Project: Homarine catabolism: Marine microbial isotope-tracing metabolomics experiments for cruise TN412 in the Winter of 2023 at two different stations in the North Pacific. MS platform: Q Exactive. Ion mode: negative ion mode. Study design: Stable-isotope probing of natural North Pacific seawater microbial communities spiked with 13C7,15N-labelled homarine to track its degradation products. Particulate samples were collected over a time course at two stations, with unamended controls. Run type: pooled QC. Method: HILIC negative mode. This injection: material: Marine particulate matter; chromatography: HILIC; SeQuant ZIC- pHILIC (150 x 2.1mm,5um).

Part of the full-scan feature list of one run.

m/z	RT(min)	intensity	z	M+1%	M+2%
238.128	5.87	4.6e4	-	-	-
76.969	5.89	4.0e5	-	-	-
90.970	5.90	4.7e4	-	-	-
109.941	5.90	4.5e4	-	-	-
312.902	5.90	4.3e4	-	-	-
101.980	5.92	6.7e4	-	-	-
347.886	5.98	1.2e5	-	-	-
718.762	6.00	4.8e4	-	-	-
579.811	6.00	4.4e4	-	-	-
336.889	6.01	4.7e4	-	-	-
367.882	6.04	1.0e5	-	-	-
303.903	6.04	5.2e4	-	-	-
94.004	6.07	5.2e4	-	-	-
152.038	6.09	5.9e4	-	-	-
409.867	6.09	4.5e4	-	-	-
61.027	6.11	7.6e4	-	-	-
61.017	6.12	2.4e5	-	-	-
184.007	6.15	5.4e4	-	-	-
61.017	6.18	3.8e5	-	-	-
173.083	6.18	2.7e5	-	-	-
172.062	6.18	2.5e5	-	-	-
198.078	6.18	2.1e5	-	-	-
89.013	6.18	1.9e5	-	-	-
91.039	6.18	1.8e5	-	-	-
160.051	6.18	1.7e5	-	-	-
216.089	6.18	1.2e5	-	-	-
134.059	6.18	9.7e4	-	-	-
176.082	6.18	9.1e4	-	-	-
239.140	6.18	7.7e4	-	-	-
218.105	6.18	7.3e4	-	-	-
229.084	6.18	6.2e4	-	-	-
182.047	6.18	5.8e4	-	-	-
172.070	6.18	5.8e4	-	-	-
197.083	6.18	4.5e4	-	-	-
148.112	6.20	5.1e4	-	-	-
238.128	6.21	4.5e4	-	-	-
224.094	6.21	4.4e4	-	-	-
134.046	6.23	5.9e4	-	-	-
108.044	6.23	5.2e4	-	-	-
152.082	6.23	4.9e4	-	-	-
148.062	6.26	9.4e4	-	-	-
162.078	6.27	1.8e5	-	-	-
161.083	6.27	1.8e5	-	-	-
76.987	6.27	1.7e5	-	-	-
108.039	6.27	9.7e4	-	-	-
293.176	6.29	5.5e4	-	-	-
83.043	6.29	5.4e4	-	-	-
112.051	6.29	4.6e4	-	-	-
176.093	6.29	4.4e4	-	-	-
131.060	6.29	4.3e4	-	-	-
87.044	6.30	3.0e5	-	-	-
61.036	6.30	8.0e4	-	-	-
171.138	6.30	4.5e4	-	-	-
95.024	6.32	3.9e5	-	-	-
135.067	6.32	2.2e5	-	-	-
116.024	6.32	1.9e5	-	-	-
174.078	6.32	1.6e5	-	-	-
137.046	6.32	7.0e4	-	-	-
211.074	6.32	6.6e4	-	-	-
211.912	6.32	5.6e4	-	-	-
112.039	6.32	5.0e4	-	-	-
124.059	6.32	4.4e4	-	-	-
61.028	6.32	4.4e4	-	-	-
107.024	6.33	3.2e5	-	-	-
177.078	6.33	2.6e5	-	-	-
67.029	6.33	2.6e5	-	-	-
125.035	6.33	1.6e5	-	-	-
123.067	6.33	1.5e5	-	-	-
164.082	6.33	1.3e5	-	-	-
84.044	6.33	1.3e5	-	-	-
94.040	6.33	1.2e5	-	-	-
109.051	6.33	1.2e5	-	-	-
79.029	6.33	1.0e5	-	-	-
93.045	6.33	7.3e4	-	-	-
143.057	6.33	7.2e4	-	-	-
137.071	6.33	7.0e4	-	-	-
110.024	6.33	6.3e4	-	-	-
179.057	6.33	5.8e4	-	-	-
178.073	6.33	5.2e4	-	-	-
93.018	6.33	4.8e4	-	-	-
134.054	6.33	4.7e4	-	-	-
122.054	6.33	4.6e4	-	-	-
215.068	6.33	4.6e4	-	-	-
187.081	6.33	4.6e4	-	-	-
216.025	6.35	5.9e4	-	-	-
172.007	6.35	4.4e4	-	-	-
144.060	6.36	1.5e5	-	-	-
241.084	6.36	5.4e4	-	-	-
330.010	6.36	5.3e4	-	-	-
159.067	6.38	4.4e5	-	-	-
124.051	6.38	4.3e5	-	-	-
138.066	6.38	4.3e5	-	-	-
65.997	6.38	4.1e5	-	-	-
96.056	6.38	3.2e5	-	-	-
108.019	6.38	2.8e5	-	-	-
144.056	6.38	2.7e5	-	-	-
149.046	6.38	2.5e5	-	-	-
69.008	6.38	2.0e5	-	-	-
135.055	6.38	1.9e5	-	-	-
104.024	6.38	1.7e5	-	-	-
202.073	6.38	1.6e5	-	-	-
137.035	6.38	1.6e5	-	-	-
133.040	6.38	1.5e5	-	-	-
225.089	6.38	1.5e5	-	-	-
133.059	6.38	1.4e5	-	-	-
185.083	6.38	1.3e5	-	-	-
107.037	6.38	1.3e5	-	-	-
94.029	6.38	1.3e5	-	-	-
117.045	6.38	1.0e5	-	-	-
146.054	6.38	9.7e4	-	-	-
138.030	6.38	9.6e4	-	-	-
174.067	6.38	9.1e4	-	-	-
166.062	6.38	9.0e4	-	-	-
127.050	6.38	8.9e4	-	-	-
164.057	6.38	8.3e4	-	-	-
199.073	6.38	7.3e4	-	-	-
85.040	6.38	7.3e4	-	-	-
64.018	6.38	6.9e4	-	-	-
96.044	6.38	6.5e4	-	-	-
72.008	6.38	6.2e4	-	-	-
146.046	6.38	6.0e4	-	-	-
119.043	6.38	5.6e4	-	-	-
189.089	6.38	5.4e4	-	-	-
147.056	6.38	5.2e4	-	-	-
132.019	6.38	4.8e4	-	-	-
242.105	6.38	4.6e4	-	-	-
182.046	6.38	4.6e4	-	-	-
154.061	6.38	4.6e4	-	-	-
187.098	6.38	4.3e4	-	-	-
290.018	6.39	8.9e4	-	-	-
281.997	6.39	5.0e4	-	-	-
61.037	6.39	4.6e4	-	-	-
72.992	6.39	4.4e4	-	-	-
136.039	6.41	1.1e5	-	-	-
93.028	6.41	5.0e4	-	-	-
224.046	6.42	6.4e4	-	-	-
226.109	6.42	4.5e4	-	-	-
86.024	6.44	3.0e5	-	-	-
119.035	6.44	5.4e4	-	-	-
80.916	6.44	4.9e4	-	-	-
175.062	6.45	2.8e5	-	-	-
97.040	6.45	2.8e5	-	-	-
160.062	6.45	1.5e5	-	-	-
213.089	6.45	9.6e4	-	-	-
227.105	6.45	6.0e4	-	-	-
138.019	6.45	5.8e4	-	-	-
119.048	6.45	5.6e4	-	-	-
96.019	6.45	5.0e4	-	-	-
158.055	6.45	4.8e4	-	-	-
200.057	6.47	6.0e4	-	-	-
111.019	6.56	2.3e5	-	-	-
187.062	6.58	1.4e5	-	-	-
84.019	6.58	1.3e5	-	-	-
150.030	6.58	7.8e4	-	-	-
155.035	6.58	7.5e4	-	-	-
230.105	6.58	7.1e4	-	-	-
151.070	6.58	4.7e4	-	-	-
134.071	6.59	2.2e5	-	-	-
151.050	6.59	4.6e4	-	-	-
215.009	6.61	5.5e4	-	-	-
126.904	6.61	4.9e4	-	-	-
99.055	6.61	4.6e4	-	-	-
122.071	6.62	9.8e4	-	-	-
172.121	6.62	4.4e4	-	-	-
61.017	6.64	2.9e5	-	-	-
214.081	6.64	1.6e5	-	-	-
347.886	6.64	1.5e5	-	-	-
140.965	6.64	1.2e5	-	-	-
107.060	6.64	4.5e4	-	-	-
824.725	6.64	4.5e4	-	-	-
164.071	6.65	1.9e5	-	-	-
96.044	6.65	5.7e4	-	-	-
149.082	6.65	5.4e4	-	-	-
211.912	6.65	5.3e4	-	-	-
157.051	6.67	4.5e5	1	10	-
159.067	6.67	4.4e5	-	-	-
147.067	6.67	4.3e5	-	-	-
186.078	6.67	3.7e5	-	-	-
175.062	6.67	3.5e5	-	-	-
90.009	6.67	2.9e5	-	-	-
162.067	6.67	2.8e5	-	-	-
177.078	6.67	2.7e5	-	-	-
189.078	6.67	2.6e5	-	-	-
108.056	6.67	2.5e5	-	-	-
144.056	6.67	2.5e5	-	-	-
149.046	6.67	2.3e5	-	-	-
173.083	6.67	2.3e5	-	-	-
116.024	6.67	2.2e5	-	-	-
172.062	6.67	2.2e5	-	-	-
89.013	6.67	2.1e5	-	-	-
198.078	6.67	2.0e5	-	-	-
119.060	6.67	1.8e5	-	-	-
190.073	6.67	1.7e5	-	-	-
173.046	6.67	1.6e5	-	-	-
184.062	6.67	1.6e5	-	-	-
161.046	6.67	1.5e5	-	-	-
165.077	6.67	1.5e5	-	-	-
160.051	6.67	1.5e5	-	-	-
135.055	6.67	1.5e5	-	-	-
119.024	6.67	1.5e5	-	-	-
